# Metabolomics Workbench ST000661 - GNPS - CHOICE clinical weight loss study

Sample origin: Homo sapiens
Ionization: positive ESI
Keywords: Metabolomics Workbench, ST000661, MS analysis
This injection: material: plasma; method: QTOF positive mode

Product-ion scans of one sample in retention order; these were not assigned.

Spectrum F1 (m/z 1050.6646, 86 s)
1050.660/100.0%
542.316/10.2%
518.319/5.2%
543.327/4.6%
520.343/3.6%
496.342/3.1%
531.332/2.2%
530.341/2.2%
459.249/2.2%
521.345/1.5%
1047.298/1.4%
558.290/1.4%
184.077/1.2%
104.109/1.1%
1038.635/1.1%
1013.688/1.1%
520.380/0.9%
534.315/0.8%
947.416/0.8%
518.348/0.8%
822.450/0.7%
460.264/0.7%
566.319/0.6%
484.257/0.6%
483.247/0.6%
483.289/0.6%
989.576/0.5%

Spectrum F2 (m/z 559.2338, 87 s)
542.206/100.0%
486.144/22.9%
559.233/13.3%
223.053/6.8%
430.079/6.5%
297.124/5.6%
353.188/4.5%
279.115/4.4%
335.177/3.8%

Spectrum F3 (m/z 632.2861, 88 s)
632.281/100.0%
572.263/19.2%
614.218/4.1%
59.064/3.9%
531.166/3.8%
496.338/2.8%
437.237/2.6%
319.990/2.2%
162.953/2.1%
572.293/2.0%
240.105/1.9%
534.278/1.9%
184.071/1.7%
59.072/1.7%
300.141/0.7%

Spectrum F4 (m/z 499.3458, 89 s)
499.351/100.0%
184.074/47.0%
185.075/27.2%
186.076/25.7%
187.081/5.2%
186.098/2.3%
86.099/2.3%
125.000/1.7%
195.061/1.6%

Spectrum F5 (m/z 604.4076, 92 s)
546.356/100.0%
184.073/13.5%
604.409/13.4%
528.349/7.4%

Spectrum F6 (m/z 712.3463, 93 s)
518.323/100.0%
459.249/24.0%
712.348/15.6%

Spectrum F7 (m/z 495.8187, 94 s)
184.073/100.0%
478.330/73.8%
104.109/14.4%
313.276/7.2%
240.101/3.8%
125.001/3.2%
258.104/3.0%

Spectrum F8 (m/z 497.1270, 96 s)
184.074/100.0%
478.329/48.8%
479.335/21.5%
104.109/19.3%
125.001/10.5%
185.079/7.9%
313.275/7.8%
258.112/6.0%
86.098/5.2%
494.768/3.9%
419.261/3.1%

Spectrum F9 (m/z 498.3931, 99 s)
184.073/100.0%
480.337/53.3%
185.076/49.0%
186.078/36.6%
104.108/29.4%
105.111/11.2%
125.000/8.0%
496.777/7.2%
86.098/6.6%
315.279/5.3%
478.328/3.2%

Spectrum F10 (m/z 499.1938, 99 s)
184.072/100.0%
481.336/71.2%
185.077/61.0%
186.079/59.6%
480.336/52.4%
499.196/45.5%
104.109/33.4%
105.111/18.0%
480.350/7.2%
104.115/5.6%
125.003/3.7%
496.800/3.7%

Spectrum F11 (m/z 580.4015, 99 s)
522.354/100.0%
184.073/93.4%
520.314/8.3%
104.107/6.7%
464.281/5.8%
268.065/4.9%
431.178/3.8%
417.210/3.3%
520.289/3.1%

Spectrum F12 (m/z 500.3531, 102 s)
500.349/100.0%
458.158/23.9%
482.340/13.2%
187.079/8.9%
184.075/8.9%
186.079/7.8%
185.076/5.4%
457.150/4.1%
104.106/3.3%
105.111/3.1%
86.106/2.8%
251.981/2.6%
441.998/2.3%
458.192/1.8%
441.975/1.7%
185.070/1.5%
439.173/1.1%
306.145/1.0%
126.005/0.9%

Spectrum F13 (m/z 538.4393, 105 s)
184.074/100.0%
125.002/26.0%
503.402/21.0%
503.419/21.0%
520.341/15.4%
520.287/15.0%
504.342/11.8%
521.427/11.6%
339.293/11.4%
521.440/9.0%
166.071/8.7%
485.390/8.3%
344.197/7.0%
279.239/5.0%
391.347/4.5%
235.195/3.5%
521.416/3.4%
521.449/3.4%
520.358/3.4%
121.101/3.3%

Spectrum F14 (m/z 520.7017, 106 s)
184.074/100.0%
502.323/51.9%
461.276/22.6%
461.255/22.6%
124.997/18.8%
493.329/18.7%
485.331/18.6%
104.110/4.1%

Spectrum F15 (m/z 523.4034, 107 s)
184.074/100.0%
505.349/50.0%
185.077/30.3%
104.109/23.1%
125.001/7.5%
105.112/6.8%
521.704/5.5%
340.294/5.3%
86.098/5.0%

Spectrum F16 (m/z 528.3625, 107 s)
528.363/100.0%
469.290/35.3%
184.074/10.2%
185.078/8.5%
104.109/6.6%
339.288/5.7%
425.277/4.9%
498.786/3.7%
425.258/3.2%
510.293/3.0%
124.999/2.9%
427.012/2.7%
290.943/2.6%
487.225/2.4%
478.256/2.4%
478.329/2.4%
161.019/2.4%
387.290/2.0%
419.191/1.8%
340.286/1.6%
457.206/1.4%
431.181/1.4%
431.224/1.4%

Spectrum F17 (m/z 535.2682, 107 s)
535.268/100.0%
59.062/21.6%
256.968/11.4%
475.208/8.7%
195.041/5.0%
59.076/2.7%
104.107/2.7%
425.263/1.8%

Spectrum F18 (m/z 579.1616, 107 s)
579.169/100.0%
549.156/57.8%
117.011/15.5%
433.160/11.7%
279.116/5.9%
335.174/5.4%
223.054/5.4%
549.195/2.1%
104.114/1.8%
215.144/1.7%

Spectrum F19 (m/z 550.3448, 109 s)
184.073/100.0%
435.169/22.2%
229.002/14.0%
59.065/13.5%
447.230/7.6%
60.067/6.7%
491.235/4.0%
165.030/3.5%

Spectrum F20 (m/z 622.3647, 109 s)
622.368/100.0%
184.074/43.3%
357.280/8.8%
560.292/7.0%
506.281/6.6%
503.239/6.6%
562.307/5.8%
504.292/5.5%
620.402/4.9%
560.315/4.7%
604.049/3.6%
104.109/3.5%
562.469/3.5%
459.232/3.2%
563.281/2.3%
428.035/2.0%
321.209/1.8%
185.071/1.3%

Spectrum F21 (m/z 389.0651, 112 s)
195.036/100.0%
116.968/34.5%
371.054/15.7%
389.065/4.9%
134.978/4.4%

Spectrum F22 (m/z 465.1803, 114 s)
465.183/100.0%
213.052/53.3%
259.016/45.2%
409.121/24.3%
387.197/16.5%
331.129/15.3%
447.168/10.2%
195.041/10.1%
433.170/10.0%
147.022/9.5%
195.049/3.4%
83.049/3.3%
433.152/2.5%
369.180/2.3%
117.011/1.9%

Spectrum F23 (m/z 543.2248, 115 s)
487.162/100.0%
280.992/14.5%
187.014/3.9%

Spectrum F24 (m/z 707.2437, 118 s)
457.151/100.0%
513.218/49.2%
427.017/30.6%
217.017/10.0%
604.193/7.0%
512.362/6.6%
445.023/6.5%

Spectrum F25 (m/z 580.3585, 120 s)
580.360/100.0%
184.074/40.7%
522.361/24.6%
466.188/4.0%
59.065/3.1%
104.106/2.4%
465.180/2.3%
356.214/2.0%
213.056/2.0%
461.241/1.7%
562.387/1.3%
59.069/1.2%

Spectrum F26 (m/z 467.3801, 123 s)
467.386/100.0%
59.065/57.7%
404.365/21.6%
432.354/14.3%
414.345/13.7%
431.357/9.5%
261.018/8.3%
259.016/7.4%
449.368/6.8%
450.359/6.6%
214.063/5.3%
432.375/5.3%
390.350/5.0%
260.018/5.0%
195.042/4.9%
450.374/3.7%
117.009/3.6%
403.362/3.2%
213.054/2.9%
255.248/2.6%
195.033/2.4%
67.058/2.0%
215.056/2.0%
147.021/2.0%

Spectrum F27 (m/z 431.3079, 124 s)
237.083/100.0%
195.036/71.5%
431.314/38.3%
116.969/24.1%
134.978/6.7%

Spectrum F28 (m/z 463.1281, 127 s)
281.051/100.0%
223.067/52.9%
297.083/44.2%
355.068/36.9%
207.032/22.0%
266.998/17.4%
207.040/14.9%
446.120/11.0%
225.045/10.4%
371.098/10.0%
342.018/9.6%

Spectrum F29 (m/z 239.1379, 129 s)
116.965/100.0%
110.025/83.7%
155.048/80.7%
163.076/80.5%
127.051/56.9%
197.106/47.2%
197.091/35.4%
105.035/25.8%

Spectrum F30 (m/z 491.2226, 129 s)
379.099/100.0%
378.099/95.9%
435.170/88.6%
321.027/73.7%
322.042/42.9%
433.152/37.3%
323.034/29.1%
147.021/24.6%
317.109/17.0%
431.068/14.9%
242.067/14.9%
148.025/11.2%
430.932/9.9%
357.026/9.0%
57.076/9.0%

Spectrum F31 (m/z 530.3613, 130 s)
530.366/100.0%
471.283/45.6%
184.073/29.8%
377.090/29.5%
489.223/19.8%
471.318/9.7%
124.998/5.0%
341.314/3.3%

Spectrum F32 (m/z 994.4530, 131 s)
489.216/100.0%
994.451/46.3%
506.244/34.2%
433.157/28.9%
377.088/15.6%
865.294/8.5%
977.441/6.2%
865.325/3.8%
921.366/3.7%

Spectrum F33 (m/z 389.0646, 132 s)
195.036/100.0%
116.969/35.5%
371.055/16.0%
389.067/5.4%
134.979/4.9%

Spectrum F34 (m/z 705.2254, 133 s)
705.225/100.0%
511.200/87.1%
448.996/40.7%
217.017/25.5%
455.140/17.3%
664.384/2.8%

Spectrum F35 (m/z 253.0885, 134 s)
195.036/100.0%
116.968/87.9%
59.064/42.4%
253.090/9.7%
134.978/6.4%
114.953/3.0%

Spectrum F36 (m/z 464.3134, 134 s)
464.307/100.0%
292.300/33.1%
310.311/21.5%
223.173/9.1%
263.177/6.6%

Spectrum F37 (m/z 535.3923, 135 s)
535.392/100.0%
475.239/19.6%
279.234/14.2%
255.158/13.6%
453.182/11.7%
494.250/9.5%
365.207/7.2%
295.236/6.5%
475.266/6.2%
517.388/4.3%
453.201/4.0%
104.106/3.9%
339.252/1.7%

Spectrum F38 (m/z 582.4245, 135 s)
524.371/100.0%
184.073/41.2%
582.424/11.7%
506.357/3.4%

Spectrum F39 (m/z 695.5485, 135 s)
695.546/100.0%
637.495/58.6%
635.428/36.3%
580.540/30.0%
581.444/9.4%
636.336/8.3%
525.380/6.0%
654.413/5.9%
575.420/5.5%
653.448/4.7%
377.307/4.0%
634.425/3.9%
635.495/3.5%
633.423/2.9%
594.419/2.8%
184.072/2.5%
677.491/2.4%
635.294/2.3%
633.461/2.3%
651.459/2.0%
195.038/1.9%
581.423/1.8%
678.481/1.8%
677.371/1.8%
654.475/1.8%
653.390/1.8%

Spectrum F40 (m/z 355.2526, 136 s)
295.195/100.0%
313.207/10.3%
296.203/7.1%
